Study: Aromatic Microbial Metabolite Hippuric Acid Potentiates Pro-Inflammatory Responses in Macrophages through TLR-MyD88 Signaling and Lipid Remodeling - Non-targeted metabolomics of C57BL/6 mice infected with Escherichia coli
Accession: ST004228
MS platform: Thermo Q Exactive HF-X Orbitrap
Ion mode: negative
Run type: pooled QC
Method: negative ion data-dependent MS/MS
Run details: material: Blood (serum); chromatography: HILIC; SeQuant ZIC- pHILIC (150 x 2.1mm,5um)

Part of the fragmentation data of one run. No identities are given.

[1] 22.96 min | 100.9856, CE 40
(56.9955 100); (69.9767 45)

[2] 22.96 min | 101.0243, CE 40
(50.6536 54); (56.9956 100); (60.1430 54); (98.1711 61)

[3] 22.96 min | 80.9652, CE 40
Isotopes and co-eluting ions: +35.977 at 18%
(62.9580 3); (78.9589 6); (80.9652 100)

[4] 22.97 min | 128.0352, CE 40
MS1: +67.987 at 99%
(52.8469 42); (72.1439 37); (84.7389 35); (128.0350 100)

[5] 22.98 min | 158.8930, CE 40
(75.8867 3); (97.0654 5); (110.9348 3); (115.0770 5); (141.8899 5); (158.8931 100)

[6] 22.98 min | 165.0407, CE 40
(74.9905 8); (75.8970 4); (91.0226 4); (108.9905 5); (121.0295 46); (136.0525 6); (147.8926 8); (149.0095 100); (150.0317 6); (165.0420 19)

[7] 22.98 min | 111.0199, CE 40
(65.9984 100); (91.1252 23); (111.0198 62)

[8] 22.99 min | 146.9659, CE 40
(52.7487 9); (61.9882 100); (70.5318 8); (70.5913 10); (80.9824 9); (137.4194 10)

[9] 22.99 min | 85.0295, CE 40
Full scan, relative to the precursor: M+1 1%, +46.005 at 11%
(53.9093 16); (85.0296 100)

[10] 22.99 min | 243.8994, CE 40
(60.0425 3); (61.9882 100); (93.0346 7); (138.0196 4); (197.9064 22); (243.8995 34)

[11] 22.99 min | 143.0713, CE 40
(68.1870 100)

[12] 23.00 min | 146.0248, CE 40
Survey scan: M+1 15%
(76.6082 19); (95.9529 24); (146.0249 100)

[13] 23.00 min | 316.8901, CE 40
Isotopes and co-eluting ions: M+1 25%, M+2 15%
(99.0866 4); (116.9284 100); (126.0978 5); (145.8652 5); (175.9531 5); (176.8955 8); (194.9051 23)

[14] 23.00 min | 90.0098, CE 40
(58.4159 1); (79.7245 1); (82.3162 1); (90.0098 100)

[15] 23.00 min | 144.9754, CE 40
(56.2477 86); (58.0903 81); (94.5546 100)

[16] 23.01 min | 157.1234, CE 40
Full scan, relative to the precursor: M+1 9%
(57.3800 89); (97.9954 93); (102.7463 99); (117.9284 100)

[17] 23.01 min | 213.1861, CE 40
(80.0142 5); (182.8555 5); (197.9711 5); (197.9920 100); (213.1866 45)

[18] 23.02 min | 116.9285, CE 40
(73.0835 3); (89.0194 3); (100.9259 100)

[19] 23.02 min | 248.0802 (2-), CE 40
(61.9883 21); (101.4720 4); (112.1979 4); (184.0019 67); (184.5048 7); (248.0808 100); (304.2623 5); (431.5025 5)

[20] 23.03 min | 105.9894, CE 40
(56.8796 15); (59.9964 100); (77.0286 19); (78.9590 47); (85.5919 14)

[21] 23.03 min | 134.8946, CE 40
(90.9237 7); (134.8948 100)

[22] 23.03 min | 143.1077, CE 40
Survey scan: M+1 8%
(52.2280 76); (67.0156 85); (72.9295 100); (87.1675 95); (94.3528 83)

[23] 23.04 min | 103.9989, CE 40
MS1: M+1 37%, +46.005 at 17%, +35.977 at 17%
(51.9642 100); (90.7549 86)

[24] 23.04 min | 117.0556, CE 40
(99.9259 100)

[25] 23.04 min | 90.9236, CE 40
(59.9672 7); (74.9908 100); (90.9236 13)

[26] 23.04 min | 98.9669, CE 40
(57.0344 83); (89.0006 100)

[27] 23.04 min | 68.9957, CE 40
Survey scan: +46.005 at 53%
(53.3568 6); (57.1896 6); (68.9957 100)

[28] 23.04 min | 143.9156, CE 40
(97.0500 54); (99.9262 100)

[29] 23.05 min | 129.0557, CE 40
(58.7002 76); (111.3947 78); (116.9309 100); (122.1106 86)

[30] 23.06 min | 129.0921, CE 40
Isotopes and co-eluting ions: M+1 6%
(57.8793 14); (85.5790 14); (89.4369 15); (93.9135 15); (129.0921 100)

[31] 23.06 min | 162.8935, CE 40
(56.9955 7); (61.9882 3); (74.9042 1); (89.0426 2); (101.0242 2); (116.9208 21); (118.9926 2); (119.0504 1); (122.9674 4); (133.0661 9); (135.0461 1); (145.8906 7); (147.0313 1); (147.0814 3); (162.8935 100)

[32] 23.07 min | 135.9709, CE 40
(109.9423 37); (135.9711 100)

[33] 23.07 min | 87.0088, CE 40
(51.5783 100); (53.4614 93); (62.6832 94)

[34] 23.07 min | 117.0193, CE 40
(99.9258 100)

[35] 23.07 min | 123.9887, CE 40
(57.5431 91); (104.8286 100); (111.4007 98)

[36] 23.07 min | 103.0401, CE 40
(52.5514 96); (64.6275 100); (92.5181 94)

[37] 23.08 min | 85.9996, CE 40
(52.7790 5); (64.6812 5); (85.9996 100)

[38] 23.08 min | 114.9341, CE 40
(71.0140 3); (97.9314 32); (114.9341 100)

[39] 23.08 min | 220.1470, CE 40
(148.0530 7); (205.1236 27); (220.1475 100)

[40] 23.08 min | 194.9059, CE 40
(107.0135 6); (117.9290 6); (125.0241 5); (135.0092 29); (153.0194 9); (160.8925 5); (177.8952 74); (178.9034 10); (181.0018 100)

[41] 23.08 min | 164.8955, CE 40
(74.9906 8); (91.0222 4); (121.0296 36); (136.0529 4); (147.8926 8); (149.0095 87); (164.8956 100)

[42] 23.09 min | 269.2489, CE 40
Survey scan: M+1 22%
(103.9064 3); (115.9200 4); (269.2486 100)

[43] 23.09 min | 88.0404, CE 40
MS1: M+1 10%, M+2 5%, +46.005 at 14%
(50.1895 33); (73.4569 38); (88.0404 100)

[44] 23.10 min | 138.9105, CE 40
(75.1052 8); (115.9206 100); (126.8582 10); (138.9106 57)

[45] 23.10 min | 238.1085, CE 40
(60.9244 40); (82.0587 36); (102.1055 36); (116.9285 82); (159.8942 46); (194.1201 47); (194.1382 42); (194.9068 78); (238.1095 100)

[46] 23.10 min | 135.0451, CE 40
(51.3040 35); (135.0450 100)

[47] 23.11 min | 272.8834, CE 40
(61.9883 13); (99.9256 3); (116.9286 100); (272.8836 29)

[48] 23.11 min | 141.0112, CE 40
(56.6284 31); (85.4045 35); (141.0115 100)

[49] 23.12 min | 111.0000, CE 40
(65.9983 59); (94.9838 16); (111.0002 100)

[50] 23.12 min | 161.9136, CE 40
(115.9207 100); (161.9138 15)

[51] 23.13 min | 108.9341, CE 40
(55.4915 22); (58.8735 22); (62.3472 26); (90.9235 100); (102.9306 29)
